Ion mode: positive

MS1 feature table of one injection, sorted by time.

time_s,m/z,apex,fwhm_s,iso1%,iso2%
386,251.642,1.4e4,4,38,-
386,498.230,1.2e4,3,-,-
386,284.330,1.1e4,3,-,-
386,459.243,1.1e4,3,-,-
386,308.292,7.8e3,3,23,-
386,301.607,7.7e3,3,32,-
386,536.228,6.9e3,3,38,45
386,725.555,5.9e3,7,42,-
386,470.383,5.5e3,3,-,-
386,480.817,4.1e3,2,-,-
386,564.261,3.1e3,3,-,-
386,780.552,3.1e3,8,36,-
386,548.272,3.1e3,3,-,-
386,587.161,3.1e3,3,-,-
386,293.618,2.6e3,3,-,-
386,419.251,2.6e3,3,-,-
386,603.234,2.4e3,3,-,-
387,457.203,1.0e4,2,20,-
387,539.277,7.4e3,2,51,-
387,475.412,4.0e3,3,31,-
387,510.272,2.9e3,2,-,-
387,783.568,2.4e3,8,-,-
387,531.289,3.6e3,3,47,-
387,512.315,5.5e3,3,75,-
387,508.753,3.3e3,3,-,-
387,602.291,2.4e3,4,-,-
388,623.297,1.6e4,4,26,-
388,314.641,9.4e3,5,44,-
388,528.363,9.1e3,3,22,-
388,331.123,6.4e3,4,-,-
388,271.650,5.3e3,3,-,-
388,628.289,3.7e3,4,-,-
388,283.261,3.4e3,3,-,-
388,321.208,3.3e3,5,-,-
388,387.197,3.1e3,4,-,-
388,757.916,2.9e3,3,50,-
388,368.352,2.8e3,4,-,-
388,289.654,1.7e4,4,29,-
388,524.007,1.7e4,2,-,-
388,997.579,1.1e4,2,48,-
388,184.072,9.0e3,3,-,-
388,497.248,8.4e3,3,40,-
388,590.329,8.4e3,4,34,20
388,955.547,7.3e3,3,45,-
388,544.757,6.9e3,3,-,-
388,552.317,6.1e3,3,68,-
388,510.284,5.9e3,3,56,-
388,373.873,5.2e3,3,60,-
388,240.096,4.5e3,3,-,-
388,802.002,3.7e3,2,93,-
388,435.220,3.3e3,4,-,-
388,583.812,3.0e3,3,54,-
388,457.270,1.9e4,3,45,-
388,239.636,7.7e3,4,-,-
388,491.811,6.7e3,3,59,-
388,273.663,6.5e3,4,38,-
388,518.774,6.4e3,2,-,-
388,533.841,5.4e3,3,-,-
388,913.536,5.2e3,3,49,-
388,290.637,4.8e3,3,-,-
388,251.149,4.8e3,4,-,-
388,364.257,4.4e3,3,-,-
388,612.319,3.9e3,5,-,-
388,645.275,3.8e3,4,44,-
388,770.959,3.6e3,2,86,-
388,717.946,3.3e3,2,69,-
388,736.916,3.0e3,3,96,-
388,550.316,3.0e3,3,43,-
388,288.638,2.6e3,4,-,-
388,805.006,2.5e3,2,101,-
388,578.276,2.4e3,4,-,-
388,159.944,2.4e3,5,-,-
389,456.217,1.5e4,4,-,-
389,426.731,9.6e3,2,-,-
389,438.786,9.6e3,2,-,-
389,474.227,9.4e3,4,-,-
389,417.235,8.4e3,4,25,-
389,420.284,7.6e3,3,-,-
389,177.956,6.6e3,6,-,-
389,506.275,6.5e3,4,51,-
389,644.263,6.3e3,3,-,-
389,247.630,6.0e3,3,-,-
389,331.618,5.2e3,3,29,-
389,479.300,4.9e3,2,-,-
389,508.285,3.8e3,3,-,-
389,477.775,3.2e3,3,-,-
389,476.745,3.1e3,3,-,-
389,509.286,3.0e3,6,-,-
389,257.598,7.5e3,2,-,-
389,539.243,5.5e3,3,28,-
389,230.635,4.3e3,3,-,-
389,451.211,4.2e3,4,-,-
389,566.316,3.7e3,3,-,-
389,784.581,3.0e3,22,-,-
389,315.641,2.4e3,4,-,-
389,496.215,2.4e3,3,-,-
390,448.339,9.3e3,4,-,-
390,301.621,2.8e3,2,-,-
390,530.323,6.8e3,4,28,-
390,400.305,4.5e3,23,34,-
390,564.298,4.0e3,4,33,-
391,101.950,8.4e3,1,-,-
391,151.035,5.7e3,11,-,-
391,280.095,5.2e3,2,-,-
391,100.112,4.2e3,1,-,-
391,316.066,3.7e3,1,-,-
391,132.052,3.2e3,2,-,-
391,216.951,2.6e3,31,-,-
391,594.353,1.1e4,3,31,-
391,548.372,6.7e3,3,-,-
391,239.966,4.6e3,3,-,-
391,459.242,2.6e3,4,-,-
391,713.448,2.5e3,3,-,-
392,305.662,9.7e3,3,36,-
392,363.318,6.0e3,3,-,-
392,125.082,4.0e3,10,-,-
392,217.101,3.8e3,4,-,-
392,472.363,3.4e3,20,-,-
392,300.991,7.8e3,5,20,16
393,406.270,9.9e3,4,-,-
393,621.297,4.1e3,5,26,-
393,637.264,4.0e3,5,26,-
393,343.285,3.4e3,13,-,-
393,319.135,3.2e3,5,32,-
393,184.002,7.3e3,30,-,-
393,399.176,7.1e3,3,-,-
393,468.308,5.0e3,5,19,-
393,126.989,3.3e3,8,-,-
393,790.556,3.2e3,10,-,-
393,182.963,2.6e3,3,-,-
393,301.140,6.3e3,5,19,-
393,372.271,2.4e3,4,-,-
393,411.093,1.8e4,3,29,19
393,125.087,4.3e3,2,-,-
393,371.100,3.3e3,3,-,-
394,255.945,7.4e3,7,-,-
394,355.068,2.6e3,3,-,-
394,239.969,5.4e3,2,-,-
394,282.903,2.8e3,4,-,-
395,274.656,4.8e3,4,-,-
395,428.335,2.9e3,16,-,-
395,282.907,2.7e3,3,-,-
395,239.966,5.5e3,12,-,-
395,603.539,3.0e3,3,-,-
395,231.907,3.5e3,15,-,-
396,326.378,4.0e3,3,-,-
397,824.536,3.4e3,3,38,-
397,482.234,7.2e3,5,-,-
397,565.255,4.1e3,4,26,-
397,270.605,5.9e3,4,-,-
397,443.250,5.1e3,4,-,-
397,483.287,4.8e3,3,52,-
397,441.207,3.7e3,5,-,-
397,310.310,3.0e3,4,27,-
397,398.760,2.5e3,12,-,-
398,530.359,1.4e4,3,23,-
398,243.644,6.9e3,3,41,-
398,292.300,6.8e3,4,25,-
398,592.328,3.5e3,3,35,-
398,244.149,2.8e3,3,-,-
398,446.300,2.7e3,4,-,-
398,614.448,2.4e3,3,-,-
398,570.353,1.6e4,3,26,-
398,440.410,1.1e4,3,28,-
398,416.372,3.4e3,3,-,-
398,315.639,2.3e3,4,-,-
398,414.357,1.4e4,3,26,-
398,427.306,4.4e3,16,-,-
398,335.639,2.7e3,3,-,-
398,525.308,2.6e3,5,-,-
399,780.512,5.5e3,3,43,-
399,507.364,5.0e3,3,-,-
399,253.633,3.1e3,4,-,-
399,572.450,5.9e3,3,37,-
399,632.323,4.1e3,4,30,-
399,445.331,3.1e3,6,-,-
399,285.674,2.4e3,2,48,-
399,752.514,2.9e3,9,-,-
400,736.483,7.3e3,4,35,-
400,126.989,3.4e3,5,-,-
400,309.277,8.8e3,2,23,-
400,124.958,2.8e3,21,-,-
401,274.656,9.3e3,3,32,-
401,272.933,5.1e3,28,-,-
401,82.014,3.7e3,21,-,-
402,255.942,6.9e3,3,-,-
402,692.457,6.4e3,4,39,-
402,125.087,4.8e3,5,-,-
402,415.304,4.0e3,3,22,-
402,280.160,2.4e3,2,-,-
402,343.224,8.1e3,2,23,-
402,389.222,4.9e3,4,20,-
402,440.377,2.6e3,3,-,-
402,350.325,1.8e4,3,18,-
402,151.096,9.1e3,3,-,-
402,394.351,5.7e3,3,23,-
402,172.111,3.9e3,3,-,-
402,722.505,3.3e3,3,42,-
402,366.319,3.2e3,4,30,-
402,345.192,3.0e3,4,-,-
402,311.277,2.3e3,3,-,-
403,440.369,2.4e3,3,-,-
403,251.636,1.5e4,5,-,-
403,228.233,8.8e3,3,-,-
403,759.570,3.3e3,21,-,-
403,360.361,3.2e3,3,-,-
403,399.266,2.5e3,7,-,-
403,464.534,4.5e3,3,-,-
404,506.359,5.7e3,5,-,-
404,648.433,5.7e3,4,35,-
404,542.442,5.1e3,3,31,-
404,678.477,4.3e3,4,37,-
404,218.151,2.9e3,14,-,-
404,371.765,5.9e3,20,-,-
404,609.343,3.2e3,6,-,-
404,634.452,6.0e3,5,29,-
404,245.635,5.2e3,3,-,-
404,490.259,2.5e3,4,-,-
405,255.945,7.0e3,15,-,-
405,426.357,4.2e3,4,-,-
405,474.293,4.1e3,5,31,-
405,474.298,4.1e3,5,-,-
405,282.903,2.8e3,4,-,-
405,761.589,5.4e3,26,23,-
405,126.989,3.2e3,5,-,-
406,604.405,5.1e3,4,35,-
406,301.076,4.0e3,16,-,-
406,398.764,2.8e3,7,-,-
406,331.262,9.7e3,3,24,-
406,590.426,6.6e3,4,32,-
406,231.904,2.6e3,3,-,-
406,256.954,2.4e3,11,-,-
406,261.130,3.3e3,5,-,-
407,445.334,2.8e3,5,-,-
407,522.367,3.0e3,6,-,-
407,534.391,2.9e3,11,-,-
407,282.907,2.7e3,5,-,-
408,490.328,1.9e4,3,25,6
408,536.370,1.2e4,4,-,-
408,546.399,6.3e3,5,-,-
408,261.127,3.4e3,2,-,-
408,560.381,4.6e3,4,28,-
408,394.269,3.4e3,3,-,-
408,287.662,2.8e3,4,-,-
409,507.267,5.6e3,5,30,-
409,337.104,3.9e3,32,-,-
409,427.304,3.8e3,13,-,-
409,437.195,3.3e3,18,-,-
409,124.958,3.0e3,4,-,-
409,173.131,2.7e3,4,-,-
409,262.120,5.0e3,4,-,-
409,313.275,8.0e3,6,24,-
409,523.232,6.2e3,5,24,-
409,262.123,4.6e3,4,23,-
409,502.372,4.4e3,4,28,-
409,463.303,3.9e3,6,-,-
409,458.346,2.6e3,5,-,-
410,709.497,2.7e3,4,-,-
410,472.398,3.5e3,2,30,-
410,372.269,3.1e3,4,34,-
410,261.130,3.6e3,2,-,-
410,419.275,4.8e3,5,-,-
410,516.356,3.6e3,5,33,-
410,231.907,2.7e3,3,-,-
411,375.250,5.2e3,7,19,-
411,474.296,4.2e3,3,-,-
411,360.361,1.5e4,3,23,-
411,229.142,3.8e3,5,-,-
411,574.386,3.0e3,5,-,-
411,167.549,2.8e3,17,-,-
412,428.746,5.6e3,2,-,-
412,391.282,2.8e3,3,-,-
412,480.308,3.3e3,4,-,-
412,722.515,3.1e3,4,53,-
412,243.922,2.3e3,25,-,-
413,504.305,1.7e4,3,21,-
413,520.269,7.9e3,3,22,-
413,260.638,1.7e4,4,36,-
414,134.117,4.5e3,30,-,-
414,82.014,3.0e3,1,-,-
414,273.914,2.5e3,4,-,-
414,371.765,5.6e3,4,-,-
414,282.164,6.5e3,4,-,-
414,608.324,6.4e3,3,34,-
414,229.139,4.0e3,13,-,-
414,820.596,2.5e3,3,60,-
415,323.638,3.3e3,3,48,-
415,472.359,2.8e3,6,-,-
415,290.669,2.3e3,3,-,-
415,454.609,2.6e3,2,-,-
415,125.083,5.9e3,21,-,-
415,627.532,4.6e3,33,-,-
415,445.331,2.7e3,3,-,-
415,776.571,5.3e3,3,33,-
415,372.274,3.5e3,3,-,-
416,126.993,2.8e3,3,-,-
416,266.935,2.7e3,26,-,-
416,450.292,4.7e3,14,-,-
416,117.958,3.1e3,143,-,-
416,282.903,2.5e3,2,-,-
417,312.363,1.0e4,3,-,-
417,115.962,7.1e3,148,-,-
417,437.191,3.3e3,8,-,-
417,273.917,3.1e3,4,-,-
417,501.395,2.9e3,4,-,-
417,383.282,2.5e3,5,-,-
417,732.547,1.1e4,3,36,-
417,478.327,7.2e3,7,25,-
417,255.942,5.4e3,5,-,-
417,413.270,4.8e3,23,-,-
417,301.075,3.8e3,9,-,-
417,311.293,3.6e3,4,-,-
417,737.502,2.6e3,3,45,-
417,225.911,9.1e3,63,-,-
417,398.760,3.2e3,15,59,-
417,709.489,3.1e3,10,-,-
417,577.520,3.0e3,27,-,-
417,218.151,3.0e3,20,-,-
417,197.916,2.7e3,32,-,-
417,238.943,2.6e3,32,-,-
417,282.907,2.4e3,5,-,-
417,231.904,2.4e3,6,-,-
418,309.204,7.6e3,3,16,-
418,125.086,6.4e3,4,-,-
418,437.198,3.1e3,2,-,-
418,82.015,3.1e3,14,-,-
418,688.519,1.6e4,3,31,8
418,693.475,4.3e3,3,26,-
418,372.268,3.7e3,5,-,-
418,526.313,3.2e3,3,-,-
418,790.556,2.6e3,11,-,-
419,574.387,3.2e3,4,-,-
419,445.332,2.7e3,3,-,-
419,343.788,3.6e3,26,-,-
419,437.191,3.3e3,2,-,-
419,297.239,2.8e3,5,-,-
419,359.237,2.3e3,14,-,-
420,649.446,5.5e3,3,29,-
420,441.191,5.4e3,2,-,-
420,508.340,4.8e3,3,-,-
420,285.241,3.6e3,2,-,-
420,367.321,2.7e3,3,35,-
421,198.941,1.1e4,2,-,-
421,280.096,5.5e3,24,-,-
421,151.034,5.3e3,16,-,-
421,480.404,1.4e4,4,28,-
421,294.669,2.9e3,2,48,-
421,403.234,2.8e3,2,-,-
421,833.583,2.8e3,3,-,-
421,589.177,2.8e3,4,-,-
421,622.199,2.6e3,4,-,-
421,780.549,1.9e4,3,36,-
421,572.367,1.8e4,2,26,-
421,502.296,8.7e3,3,50,-
421,804.551,8.5e3,3,37,-
421,520.772,6.9e3,3,-,-
421,583.267,6.5e3,3,26,-
421,302.617,6.2e3,4,-,-
421,605.423,6.1e3,3,31,-
421,588.258,6.0e3,3,-,-
421,529.259,5.8e3,2,-,-
421,448.292,5.4e3,4,-,-
421,512.284,5.4e3,3,68,-
421,811.600,5.2e3,10,-,-
421,867.545,4.1e3,3,-,-
421,495.238,3.8e3,4,-,-
421,760.926,3.8e3,2,77,-
421,778.535,3.8e3,3,-,-
421,605.248,3.4e3,4,-,-
421,611.922,3.2e3,4,57,-
421,620.199,3.2e3,4,-,-
421,893.555,2.7e3,3,-,-
421,271.158,2.7e3,11,-,-
421,577.246,2.5e3,4,-,-
421,741.532,2.4e3,3,63,-
422,310.309,1.9e4,4,22,-
422,518.255,1.4e4,4,18,-
422,963.636,1.2e4,3,49,15
422,273.163,1.1e4,3,-,-
422,504.533,9.4e3,3,-,-
422,421.271,8.8e3,5,22,-
422,500.244,8.5e3,4,-,-
422,483.945,7.8e3,2,-,-
422,270.144,6.0e3,2,-,-
422,985.614,5.4e3,3,64,27
422,271.980,4.7e3,4,-,-
422,279.612,4.7e3,3,-,-
422,464.535,4.4e3,2,-,-
422,530.253,3.2e3,3,-,-
422,459.220,3.2e3,4,-,-
422,666.473,2.7e3,13,-,-
422,812.614,2.5e3,10,-,-
422,290.139,7.1e3,4,-,-
422,705.586,5.6e3,13,-,-
422,493.811,5.2e3,3,-,-
422,143.959,4.7e3,3,-,-
422,273.166,1.0e4,3,-,-
422,561.398,7.2e3,3,-,-
422,781.949,3.7e3,2,64,-
422,427.301,3.2e3,4,-,-
